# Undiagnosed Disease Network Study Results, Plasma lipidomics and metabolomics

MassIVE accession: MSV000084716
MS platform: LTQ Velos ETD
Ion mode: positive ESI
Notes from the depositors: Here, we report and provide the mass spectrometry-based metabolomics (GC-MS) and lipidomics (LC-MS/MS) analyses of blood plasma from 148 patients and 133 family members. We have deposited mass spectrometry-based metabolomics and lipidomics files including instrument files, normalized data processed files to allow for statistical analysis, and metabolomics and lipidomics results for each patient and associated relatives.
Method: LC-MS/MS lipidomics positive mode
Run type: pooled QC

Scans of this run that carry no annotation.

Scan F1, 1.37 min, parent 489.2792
> 471.1558|100
> 472.2245|90
> 480.7500|89
> 359.2814|26
> 454.3124|23
> 429.2270|21
> 401.2130|15
> 443.3701|14
> 453.3678|14
> 283.1635|12
> 369.3347|12
> 357.2719|11
> 391.1279|11
> 481.4489|10
> 343.2304|10
> 431.2639|9
> 445.4695|8
> 291.2313|8
> 255.2198|8
> 444.8506|7
> 459.2243|7
> 269.2014|7
> 303.2177|7
> 361.1192|7
> 123.1228|6
> 211.1162|6
> 403.2564|6
> 273.2181|6

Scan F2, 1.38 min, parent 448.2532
> 431.1857|100
> 169.0558|33
> 318.1902|32
> 413.0794|31
> 430.3234|29
> 99.0527|17
> 97.0184|14
> 123.1118|14
> 113.0485|14
> 115.1089|13
> 157.1184|13
> 109.1252|12
> 204.0693|11
> 141.0920|11
> 371.3183|10
> 381.1466|9
> 125.0713|8
> 187.1761|7
> 429.3640|7
> 137.0387|6
> 385.3041|6
> 373.0488|6
> 403.4194|6
> 139.0986|6
> 301.2399|6
> 127.1504|5
> 111.0740|5
> 388.2439|5

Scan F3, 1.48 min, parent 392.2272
> 375.1641|100
> 374.3191|67
> 357.1910|32
> 157.0385|29
> 113.0782|25
> 99.0726|24
> 332.2250|16
> 329.2198|15
> 127.1292|11
> 262.1530|11
> 341.2729|11
> 373.4127|10
> 123.1637|10
> 356.3551|10
> 153.1264|9
> 141.0234|8
> 149.0533|8
> 101.0892|8
> 111.0678|8
> 384.3414|7
> 169.0628|7
> 301.1227|7
> 331.2152|7
> 315.2203|6
> 171.1516|6
> 280.2024|6
> 185.1712|5
> 109.1436|5

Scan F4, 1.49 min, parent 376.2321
> 359.1471|100
> 156.9989|51
> 341.1523|36
> 99.0399|32
> 97.0477|11
> 169.0462|9
> 123.0896|8
> 111.0506|6
> 313.1184|6
> 330.9593|6
> 299.1160|6
> 113.0388|6
> 115.0378|6
> 141.1534|6
> 125.0983|6
> 301.1593|5
> 316.1371|5
> 171.0910|5
> 127.1243|4
> 109.1285|4
> 101.0252|4
> 246.2048|3
> 137.0626|3
> 139.1151|3
> 325.1984|3
> 357.2642|3
> 257.1448|3
> 229.1266|3

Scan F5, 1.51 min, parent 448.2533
> 431.2043|100
> 413.1351|33
> 318.2111|30
> 430.2454|28
> 169.0716|27
> 115.0558|18
> 157.0668|17
> 99.0273|14
> 123.0304|14
> 141.1146|12
> 97.1350|12
> 204.0454|11
> 371.1948|10
> 111.0561|10
> 109.0776|10
> 113.0432|9
> 125.0060|9
> 385.2821|9
> 187.0940|8
> 388.2178|6
> 429.0928|6
> 101.0363|6
> 397.2919|6
> 381.3747|6
> 131.1113|6
> 229.1712|5
> 301.2125|5
> 183.1103|5

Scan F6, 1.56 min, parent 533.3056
> 515.3801|100
> 516.2612|86
> 524.8224|70
> 403.2390|35
> 473.2557|35
> 475.1713|33
> 514.6152|28
> 498.3336|28
> 445.3308|20
> 489.3792|20
> 343.2443|20
> 527.4982|18
> 435.2531|16
> 459.3679|14
> 471.1736|14
> 457.3898|13
> 525.4647|13
> 497.2271|13
> 521.8218|12
> 345.1346|11
> 433.3431|11
> 289.0729|11
> 291.1901|10
> 456.3373|10
> 327.2778|10
> 389.0716|10
> 387.2856|10
> 307.1526|10

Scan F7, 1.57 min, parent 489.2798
> 489.2849|100
> 471.2954|57
> 480.8351|45
> 472.2250|40
> 454.3313|12
> 429.2755|12
> 359.2619|10
> 431.2714|9
> 401.3090|8
> 369.2429|6
> 385.2991|5
> 443.4274|5
> 181.2315|5
> 391.2254|5
> 345.2066|5
> 445.3853|5
> 426.2040|4
> 283.2188|4
> 343.3618|4
> 453.2814|4
> 329.1679|4
> 297.0764|4
> 287.1021|4
> 341.2521|4
> 325.1861|3
> 123.0536|3
> 358.3110|3
> 153.0984|3

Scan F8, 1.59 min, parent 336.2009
> 318.2216|100
> 319.2137|41
> 276.1788|14
> 300.0816|13
> 301.1780|11
> 222.1539|11
> 290.2503|11
> 97.1238|10
> 292.2818|10
> 278.3011|8
> 95.1222|8
> 164.1735|7
> 113.1428|7
> 291.2459|6
> 99.1081|6
> 157.1483|6
> 137.0613|6
> 123.1344|6
> 115.0055|6
> 218.2555|6
> 248.2400|5
> 308.2796|5
> 155.1587|4
> 285.2728|4
> 181.2181|4
> 180.0621|4
> 189.0143|4
> 266.2358|4

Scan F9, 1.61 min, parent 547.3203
> 529.4991|100
> 530.3633|74
> 528.6916|63
> 417.2856|51
> 449.1238|30
> 459.2762|26
> 512.2940|24
> 427.2515|23
> 489.4015|21
> 503.3831|16
> 487.4414|14
> 538.6394|13
> 470.4775|13
> 415.0153|12
> 359.3049|10
> 511.3286|10
> 472.2397|10
> 473.3122|10
> 447.4414|10
> 471.3674|10
> 343.2908|9
> 373.2448|9
> 374.3436|9
> 137.0863|9
> 331.1745|8
> 341.0999|8
> 485.4580|8
> 486.5839|8

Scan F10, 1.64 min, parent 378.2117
> 360.1917|100
> 99.0351|89
> 361.1749|87
> 115.0414|75
> 157.0251|65
> 97.1326|52
> 101.0511|48
> 248.1250|45
> 113.1123|41
> 123.0933|39
> 343.1280|31
> 140.9855|29
> 137.1004|21
> 111.0970|20
> 131.0496|15
> 109.1342|15
> 142.0995|15
> 139.0624|14
> 290.2156|14
> 85.1125|14
> 171.1676|14
> 301.1672|12
> 159.1122|12
> 231.1299|12
> 319.1335|11
> 121.1624|11
> 318.2307|11
> 83.1159|11

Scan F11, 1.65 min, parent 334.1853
> 317.2217|100
> 316.1384|55
> 113.1485|24
> 169.1348|22
> 171.0550|21
> 167.1656|18
> 215.1936|18
> 123.1152|15
> 157.1693|12
> 141.1772|12
> 288.1852|12
> 109.1094|11
> 257.2481|11
> 149.0235|11
> 299.2734|11
> 155.1308|10
> 183.1266|9
> 274.1997|8
> 131.1499|7
> 139.1636|7
> 271.2093|7
> 137.1199|6
> 218.2681|6
> 125.1158|6
> 204.1388|5
> 260.2937|5
> 259.2120|4
> 289.2767|4

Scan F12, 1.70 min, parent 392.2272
> 375.1776|100
> 374.2352|77
> 113.1088|30
> 99.1307|30
> 357.2211|28
> 157.1110|27
> 97.0596|18
> 115.0863|16
> 123.1050|15
> 329.1031|13
> 125.0487|10
> 111.1218|10
> 127.1064|9
> 171.1464|9
> 101.0460|9
> 332.2214|8
> 149.1380|8
> 141.1322|7
> 270.9721|7
> 262.2348|7
> 346.3737|7
> 169.1607|7
> 109.1259|7
> 304.1313|6
> 280.3394|6
> 131.0996|6
> 341.3199|5
> 356.3031|5

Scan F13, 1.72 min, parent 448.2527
> 431.2101|100
> 430.4135|39
> 318.1996|38
> 169.0717|30
> 413.1989|28
> 115.0465|18
> 123.0100|17
> 99.0382|16
> 97.0702|15
> 157.1100|15
> 109.1162|12
> 141.0555|12
> 113.1000|11
> 204.0543|9
> 371.2564|9
> 381.2589|9
> 187.1434|9
> 125.0740|8
> 111.0333|8
> 388.2339|7
> 139.0147|7
> 137.1379|7
> 165.0176|7
> 153.1106|6
> 385.2821|6
> 301.1276|6
> 397.1270|5
> 131.0621|5

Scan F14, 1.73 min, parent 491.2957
> 474.4320|100
> 475.2670|84
> 362.2311|35
> 432.2256|28
> 457.3390|28
> 113.0815|23
> 123.0401|23
> 157.1360|22
> 111.1350|15
> 473.4143|14
> 248.1808|14
> 115.0968|14
> 345.1209|10
> 429.2599|8
> 127.1704|8
> 125.0331|8
> 109.1409|8
> 169.1679|7
> 179.1266|7
> 287.0663|7
> 253.2707|7
> 171.1264|7
> 417.2653|6
> 141.1342|6
> 415.1885|6
> 215.1072|6
> 99.0516|6
> 448.3858|6

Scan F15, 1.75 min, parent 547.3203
> 529.5148|100
> 530.3422|62
> 417.3217|55
> 528.7375|50
> 512.3882|35
> 489.3798|34
> 449.1819|28
> 487.3153|28
> 459.3356|21
> 503.3211|20
> 427.2646|16
> 511.4501|14
> 245.1636|14
> 415.2365|13
> 473.3523|13
> 343.0782|13
> 405.3302|12
> 359.2491|10
> 538.9150|10
> 329.2141|10
> 303.1831|9
> 447.3875|9
> 263.2502|9
> 443.4094|9
> 323.2295|9
> 239.2342|9
> 345.3076|8
> 403.3347|8

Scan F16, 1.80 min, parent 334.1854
> 317.1713|100
> 316.2035|41
> 171.0440|36
> 97.0845|31
> 101.0832|23
> 113.1195|22
> 157.1643|20
> 169.1258|20
> 99.1213|18
> 215.1609|15
> 299.2112|14
> 167.1398|13
> 149.0977|12
> 109.0865|12
> 204.1935|11
> 257.1740|9
> 131.1198|9
> 141.1121|8
> 267.1498|7
> 271.1625|7
> 125.1243|7
> 229.0875|6
> 274.3245|6
> 173.2050|4
> 155.0294|4
> 292.0851|4
> 275.2842|4
> 187.1181|4

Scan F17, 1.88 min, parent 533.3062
> 515.4119|100
> 524.7929|79
> 516.2888|43
> 403.2392|38
> 475.2829|33
> 435.1777|29
> 473.2334|26
> 498.3500|23
> 514.7373|21
> 445.3009|15
> 527.4082|14
> 327.1963|13
> 497.4590|12
> 255.2258|11
> 413.2329|10
> 347.1789|10
> 489.3513|9
> 456.4716|8
> 360.1761|8
> 459.3097|8
> 401.3133|8
> 183.1101|8
> 345.2422|7
> 470.4405|7
> 359.0316|7
> 415.3630|7
> 471.2350|7
> 379.2364|7

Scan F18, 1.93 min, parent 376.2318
> 359.2651|100
> 157.0092|52
> 99.0402|33
> 341.1970|26
> 358.2727|16
> 113.0818|10
> 97.0873|10
> 299.1326|8
> 169.1398|8
> 115.0771|6
> 111.0723|6
> 123.1418|5
> 109.1422|5
> 141.1213|5
> 313.2018|4
> 316.1979|4
> 101.0890|4
> 331.2733|4
> 167.1390|4
> 203.1963|4
> 241.2114|3
> 165.0988|3
> 139.1787|3
> 301.1945|3
> 332.3525|3
> 127.0984|3
> 143.1391|2
> 325.2387|2

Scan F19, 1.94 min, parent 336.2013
> 318.1885|100
> 319.1423|43
> 222.2528|14
> 276.1075|14
> 301.2106|13
> 98.9930|12
> 97.0552|11
> 300.1061|9
> 101.1114|8
> 138.1577|7
> 290.1916|7
> 248.1970|7
> 164.1611|6
> 115.0740|6
> 278.2352|6
> 123.1492|6
> 131.0813|5
> 284.9985|5
> 206.2336|5
> 113.1152|5
> 259.1020|5
> 181.2109|4
> 137.1214|4
> 139.1237|4
> 243.0722|4
> 292.0924|4
> 294.1361|3
> 192.1305|3

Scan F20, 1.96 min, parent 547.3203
> 530.2254|100
> 529.3979|88
> 417.2013|68
> 528.6619|56
> 512.2892|39
> 487.1770|35
> 489.2120|28
> 449.2050|24
> 459.3056|18
> 503.3725|17
> 415.1357|14
> 403.0735|14
> 511.2060|13
> 357.1440|12
> 538.5711|11
> 359.1668|11
> 427.2275|10
> 473.2422|10
> 433.3064|10
> 470.3140|10
> 471.4531|10
> 345.1837|10
> 485.4486|9
> 496.4082|9
> 416.2505|9
> 303.2441|9
> 329.2009|9
> 374.3156|9

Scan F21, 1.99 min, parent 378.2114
> 361.2707|100
> 99.0387|85
> 360.2161|72
> 113.1514|53
> 115.0336|48
> 157.0564|45
> 111.0671|38
> 101.0620|36
> 248.1979|31
> 343.2629|27
> 123.1479|24
> 141.1236|23
> 171.0830|21
> 85.0878|19
> 318.2214|16
> 341.9599|14
> 231.1722|13
> 142.1571|11
> 131.1180|11
> 295.2063|11
> 215.1886|10
> 121.0305|10
> 311.1545|10
> 287.2275|9
> 256.9974|9
> 321.1709|9
> 137.1753|8
> 191.1218|8

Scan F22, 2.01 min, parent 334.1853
> 317.1885|100
> 316.2336|44
> 171.1753|31
> 97.1315|28
> 115.0955|23
> 99.0770|21
> 169.0849|19
> 113.1221|18
> 157.0527|16
> 123.1042|16
> 149.1711|16
> 299.1917|11
> 167.1093|11
> 131.0683|10
> 204.1708|10
> 274.1485|9
> 141.1312|8
> 125.1168|7
> 109.1306|7
> 289.2054|7
> 257.2040|7
> 215.1927|6
> 187.1641|6
> 137.0080|6
> 139.0890|5
> 127.1308|5
> 243.2665|5
> 156.1593|5

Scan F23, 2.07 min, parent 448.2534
> 431.2516|100
> 430.3493|31
> 169.1435|28
> 413.2388|27
> 318.1953|26
> 157.0532|18
> 371.1275|17
> 99.0655|13
> 113.0521|13
> 97.0538|12
> 108.9992|11
> 123.0661|10
> 141.0363|9
> 111.1138|8
> 137.1544|8
> 186.9893|8
> 388.0378|8
> 204.1479|8
> 381.3492|7
> 101.0733|7
> 127.0889|7
> 301.0940|7
> 243.0618|7
> 403.3056|6
> 143.0730|6
> 171.1226|5
> 397.2913|5
> 429.3271|5

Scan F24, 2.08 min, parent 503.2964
> 485.2046|100
> 486.2416|90
> 494.7428|65
> 468.2403|28
> 443.2664|25
> 373.1422|21
> 264.2773|20
> 471.7050|19
> 459.1860|17
> 405.1538|17
> 415.3515|14
> 467.4716|14
> 255.2296|13
> 427.2808|13
> 457.2726|12
> 329.1364|11
> 445.2809|11
> 280.2884|11
> 441.2245|10
> 273.0887|9
> 182.9924|9
> 123.0725|8
> 495.4959|8
> 383.1403|8
> 371.3027|8
> 402.9135|8
> 169.0608|8
> 318.1889|8

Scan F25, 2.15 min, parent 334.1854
> 317.1889|100
> 316.2637|57
> 171.1280|38
> 169.1152|28
> 113.1083|22
> 115.1094|21
> 109.1210|20
> 101.0788|20
> 167.0305|18
> 299.2267|16
> 111.0909|15
> 157.1211|13
> 215.1374|12
> 149.1380|11
> 123.1437|11
> 257.2015|9
> 274.1665|8
> 298.3309|7
> 204.0724|6
> 173.1601|6
> 139.1248|6
> 131.1464|6
> 125.1479|6
> 155.1059|5
> 159.1260|5
> 181.0478|4
> 271.2313|4
> 143.1008|4

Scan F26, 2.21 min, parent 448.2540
> 431.2190|100
> 413.1116|21
> 318.2661|20
> 430.3847|18
> 169.0943|16
> 115.0087|11
> 123.0230|10
> 99.0363|9
> 97.0478|9
> 157.0598|8
> 109.0364|7
> 371.1698|7
> 113.0532|6
> 141.1283|6
> 429.6783|5
> 439.7022|5
> 187.0666|4
> 381.2708|4
> 111.1077|4
> 397.2654|4
> 101.0236|4
> 137.1122|4
> 388.2595|4
> 165.1495|3
> 403.3515|3
> 204.1801|3
> 127.0665|3
> 153.0937|3

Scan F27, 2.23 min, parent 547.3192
> 529.5110|100
> 530.3474|57
> 538.7311|52
> 528.6891|30
> 417.3084|25
> 512.3659|24
> 487.3333|20
> 459.3441|18
> 503.4565|16
> 539.4550|14
> 177.1542|13
> 489.3267|13
> 511.4107|11
> 515.3336|10
> 309.2543|9
> 471.2851|9
> 449.1653|8
> 374.2732|8
> 441.2989|7
> 133.0483|7
> 427.3027|6
> 485.4077|6
> 470.3963|6
> 501.3976|6
> 415.4318|5
> 341.3175|5
> 303.2097|5
> 401.1523|5

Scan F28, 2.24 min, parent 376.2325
> 359.1703|100
> 157.0747|55
> 99.0365|34
> 341.1529|32
> 358.2982|25
> 97.0342|11
> 113.0385|11
> 169.1346|9
> 115.1526|8
> 299.1270|7
> 331.2187|7
> 123.0508|6
> 111.1075|6
> 367.3640|6
> 357.4146|6
> 127.0409|4
> 101.1310|4
> 300.9993|4
> 313.3360|4
> 316.2008|4
> 167.0637|4
> 109.0060|4
> 141.1392|4
> 125.1039|4
> 215.1592|4
> 153.0411|3
> 183.1454|3
> 325.2369|3

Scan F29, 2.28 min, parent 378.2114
> 369.3942|100
> 360.2839|42
> 361.1796|37
> 99.0931|20
> 157.1311|17
> 115.1095|17
> 354.8560|16
> 97.0418|13
> 113.0974|12
> 343.1816|11
> 141.0475|10
> 248.0946|9
> 111.0842|9
> 123.0784|9
> 101.1227|9
> 370.2759|6
> 346.1509|6
> 315.2160|6
> 221.1436|5
> 155.1809|5
> 342.2036|5
> 355.7457|4
> 250.9541|4
> 251.8006|4
> 131.0610|4
> 142.1452|4
> 195.1786|4
> 332.3113|4

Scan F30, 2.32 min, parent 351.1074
> 333.1640|100
> 305.2439|20
> 293.1715|16
> 291.2017|16
> 123.1393|12
> 249.2116|12
> 315.2098|11
> 287.3322|10
> 289.3485|8
> 221.1406|6
> 239.1510|6
> 151.1682|6
> 261.0957|5
> 259.2919|5
> 297.2063|5
> 165.0296|5
> 309.2561|5
> 334.3159|5
> 164.1477|4
> 207.0994|4
> 223.0897|4
> 319.1584|4
> 154.9792|4
> 181.2111|3
> 193.1821|3
> 225.2736|3
> 167.1043|3
> 213.2110|3

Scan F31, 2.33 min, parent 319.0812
> 302.1387|100
> 301.1346|68
> 283.1216|10
> 157.1026|8
> 243.2414|7
> 291.3412|7
> 277.2099|6
> 199.2514|6
> 169.0600|5
> 273.2748|5
> 163.0180|5
> 158.0314|5
> 205.2268|5
> 123.1462|4
> 170.1485|4
> 261.2459|4
> 191.2100|4
> 173.1484|4
> 99.1290|4
> 255.0911|4
> 241.1672|4
> 109.1504|3
> 193.1577|3
> 141.1527|3
> 100.1242|3
> 195.1315|3
> 149.1010|3
> 246.1668|3

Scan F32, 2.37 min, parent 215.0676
> 119.0453|100
> 101.0503|23
> 83.0657|18
> 165.0010|11
> 97.0596|10
> 71.0723|6
> 197.0421|5
> 137.0887|3
> 183.0161|3
> 185.0847|2

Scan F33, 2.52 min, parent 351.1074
> 333.3227|100
> 293.1799|28
> 291.1572|27
> 305.2854|21
> 123.0709|19
> 263.3018|14
> 317.2154|12
> 194.7877|12
> 319.0441|11
> 249.1802|11
> 323.2452|11
> 223.2145|11
> 163.1062|10
> 207.1049|9
> 237.2151|8
> 151.0770|7
> 315.1801|7
> 232.7374|6
> 225.2654|6
> 181.1457|6
> 218.0867|5
> 251.2372|5
> 201.0787|5
> 309.2523|5
> 137.0192|5
> 306.2321|5
> 179.1325|4
> 95.0511|4

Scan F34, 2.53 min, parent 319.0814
> 259.1148|100
> 291.0744|66
> 260.3156|62
> 317.0186|56
> 244.8939|52
> 152.1034|45

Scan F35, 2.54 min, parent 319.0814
> 301.2473|100
> 302.2097|43
> 221.2326|36
> 273.2454|30
> 259.1416|28
> 205.1494|19
> 287.1507|19
> 157.9474|14
> 99.1111|13
> 157.0637|13
> 113.0654|11
> 300.3344|10
> 283.2847|9
> 101.0682|9
> 191.1954|8
> 195.2490|8
> 243.0825|8
> 222.1254|8
> 241.2383|7
> 291.2646|7
> 133.1360|7
> 275.2185|6
> 97.1349|6
> 261.1404|6
> 257.1681|5
> 277.2624|5
> 155.1799|5
> 244.0432|5

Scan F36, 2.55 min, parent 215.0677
> 119.0235|100
> 101.0467|24
> 83.0599|20
> 165.0465|11
> 96.9837|10
> 197.0568|4
> 185.0967|3
> 183.0197|3

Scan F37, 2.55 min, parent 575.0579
> 315.0366|100
> 283.0104|90
> 123.0417|19
> 255.1193|19
> 181.0842|15
> 195.0985|13
> 197.0782|9
> 253.1411|9
> 99.0438|9
> 183.0621|8
> 211.0925|7
> 137.0567|7
> 369.1927|7
> 237.1088|7
> 269.1375|6
> 311.1475|6
> 97.0642|5
> 313.1590|5
> 119.0059|5
> 109.1012|4
> 528.3217|4
> 351.0525|4
> 415.1162|4
> 113.0439|4

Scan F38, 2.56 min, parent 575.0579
> 315.0273|100
> 282.9986|93
> 557.3654|9
> 515.2513|4
> 445.2603|4
> 487.2744|3
> 501.3805|3
> 539.2509|2
> 558.3640|2
> 329.2450|2
> 369.1326|2

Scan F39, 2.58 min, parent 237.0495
> 219.0713|100
> 204.9930|26
> 179.0810|18
> 177.1949|14
> 123.0162|11
> 119.0413|11
> 201.1986|10
> 191.1874|9
> 195.1021|8
> 109.0201|7
> 104.1021|5
> 137.0626|4
> 209.1614|3
> 111.1351|3
> 220.1039|3
> 175.1516|3
> 139.0622|3
> 107.1342|2
> 113.1406|2
> 151.1619|2

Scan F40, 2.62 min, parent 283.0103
> 177.0580|100
> 133.0163|88
> 89.1246|58
> 265.1941|33
> 195.1230|26
> 209.1194|20
> 239.1412|16
> 237.1975|11
> 123.0893|9
> 223.0455|8
> 221.1493|7
> 201.1360|6
> 241.2070|6
> 165.1658|6
> 225.2128|5
> 169.2036|5
> 205.1713|5
> 211.1455|4
> 251.1006|4

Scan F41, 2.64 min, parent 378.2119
> 361.2121|100
> 360.2443|75
> 157.0265|52
> 115.1396|49
> 99.0364|43
> 123.1200|41
> 248.1074|35
> 113.1053|32
> 318.2995|30
> 290.3009|26
> 296.1065|26
> 97.0884|25
> 95.0933|24
> 343.1964|23
> 111.1146|21
> 101.1215|21
> 320.1185|21
> 141.1663|19
> 347.1603|19
> 264.2574|18
> 319.1830|18
> 297.1108|16
> 369.8340|16
> 369.1668|16
> 346.1976|16
> 155.1527|15
> 311.3479|14
> 159.1066|14

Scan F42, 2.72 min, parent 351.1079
> 186.9119|100
> 268.9150|84
> 186.9953|79
> 123.0416|67
> 237.1099|65
> 104.9921|53
> 291.1198|34
> 291.1567|32
> 293.1353|17
> 179.0679|17
> 193.0835|16
> 249.1462|16
> 263.1264|15
> 187.0343|15
> 269.0725|12
> 293.1694|10
> 181.0831|10
> 333.2023|10
> 251.1253|9
> 165.0525|9
> 177.0880|9
> 137.0573|8
> 268.9973|8
> 163.0728|8
> 333.1267|7
> 223.0942|7
> 277.1397|7
> 249.1098|7

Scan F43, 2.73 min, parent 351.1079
> 268.9727|100
> 291.1300|91
> 333.1458|71
> 237.1295|57
> 251.2330|35
> 249.2171|31
> 293.1492|29
> 123.0871|28
> 263.1185|27
> 193.0343|24
> 305.2550|21
> 289.1939|19
> 277.2325|17
> 235.0500|15
> 319.1681|15
> 307.1283|15
> 181.1574|15
> 223.1948|14
> 221.1830|14
> 137.0500|13
> 179.0872|11
> 205.1284|10
> 165.1101|10
> 177.1102|9
> 279.1241|8
> 334.1047|7
> 315.3416|7
> 207.1944|7

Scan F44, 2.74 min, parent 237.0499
> 219.1248|100
> 179.1183|24
> 177.1836|22
> 191.1853|14
> 205.0846|13
> 123.0173|12
> 149.0724|7
> 137.0945|7
> 109.1373|6
> 218.2581|6
> 195.2044|6
> 201.1927|5
> 119.0443|4
> 155.0379|4
> 175.1434|4
> 181.1045|3
> 135.1589|3
> 193.1836|3
> 125.0562|3
> 161.1900|3
> 167.1342|2
> 104.1109|2
> 173.1423|2

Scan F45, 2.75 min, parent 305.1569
> 305.1581|100
> 287.1634|11
> 227.0019|5
> 245.1726|4
> 273.0284|3
> 191.1188|3
> 259.1809|2
> 247.2194|2
> 288.2325|2
> 261.1299|2
> 269.1972|1
> 277.2476|1
> 263.1197|1
> 205.1343|1
> 223.0716|1
> 243.1496|1
> 133.0915|1
> 193.0947|1
> 231.1889|1
> 233.1622|1
> 177.1561|1
> 201.1849|1
> 217.0821|1
> 140.9293|1
> 209.0229|1
> 203.1520|1
> 275.1170|1

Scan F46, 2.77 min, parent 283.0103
> 283.0105|100
> 133.0858|2
> 209.0782|2
> 195.0993|1
> 123.0415|1
> 177.1122|1
> 104.9923|1

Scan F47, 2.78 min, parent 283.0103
> 265.1667|100
> 177.1413|65
> 133.0309|57
> 209.0882|48
> 195.0490|43
> 223.1089|36
> 89.0556|31
> 123.0984|25
> 225.1601|22
> 237.2445|22
> 247.1278|16
> 221.2250|12
> 239.1696|12
> 179.0758|12
> 251.1773|10
> 241.1799|9
> 153.1466|9
> 169.1087|7
> 255.2014|7
> 181.1904|7
> 135.0784|7
> 201.0268|6
> 165.0869|6
> 264.2204|6
> 139.1166|6
> 137.0630|6
> 167.1791|5
> 205.1815|4

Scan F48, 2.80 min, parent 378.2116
> 360.3591|100
> 361.2665|89
> 99.0854|86
> 97.0179|63
> 115.1166|58
> 157.0514|45
> 343.1100|40
> 111.0419|40
> 113.0186|36
> 141.1191|36
> 248.2248|31
> 318.2153|31
> 101.0110|29
> 320.2596|29
> 123.1328|28
> 332.2971|21
> 171.1152|21
> 319.0672|20
> 334.2597|18
> 155.0891|18
> 289.2509|18
> 346.2583|17
> 290.3046|16
> 322.1003|16
> 109.1259|16
> 315.2156|13
> 247.2544|12
> 95.0614|12

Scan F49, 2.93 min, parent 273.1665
> 255.1749|100
> 256.1577|35
> 213.1219|20
> 227.1609|18
> 231.1814|18
> 245.2018|10
> 237.1246|7
> 229.2729|7
> 217.1745|7
> 171.2036|6
> 211.2062|6
> 113.1081|6
> 137.1668|6
> 123.1337|5
> 183.0808|5
> 201.0421|5
> 189.2176|5
> 215.1691|5
> 199.2020|5
> 159.2071|5
> 209.1524|5
> 147.1259|5
> 241.2574|4
> 133.1359|4
> 145.1590|3

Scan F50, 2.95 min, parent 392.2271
> 375.1523|100
> 374.1230|61
> 357.1767|41
> 113.1392|29
> 99.0997|20
> 157.0208|19
> 337.1558|18
> 97.0829|14
> 123.0930|14
> 115.0475|13
> 341.1877|12
> 384.2063|12
> 356.2636|12
> 111.1333|11
> 101.0880|10
> 108.9504|9
> 315.0314|8
> 127.0633|8
> 329.2678|7
> 346.3040|7
> 149.0673|7
> 171.1154|6
> 262.2216|6
> 141.1278|6
> 131.1134|6
> 137.1587|6
> 169.0467|6
> 125.1138|6

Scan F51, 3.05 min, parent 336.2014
> 318.2116|100
> 319.2344|37
> 277.2405|23
> 300.2697|15
> 222.1008|14
> 123.1283|14
> 131.1429|13
> 99.1136|11
> 301.1808|11
> 278.1591|11
> 115.0885|11
> 285.0708|10
> 101.0519|10
> 164.1702|10
> 97.1105|10
> 178.1079|9
> 248.2421|9
> 292.2690|8
> 206.1971|7
> 275.1559|7
> 258.2676|7
> 136.1419|7
> 218.2747|6
> 208.1509|6
> 232.2411|6
> 276.3136|6
> 141.1120|5
> 171.0749|5
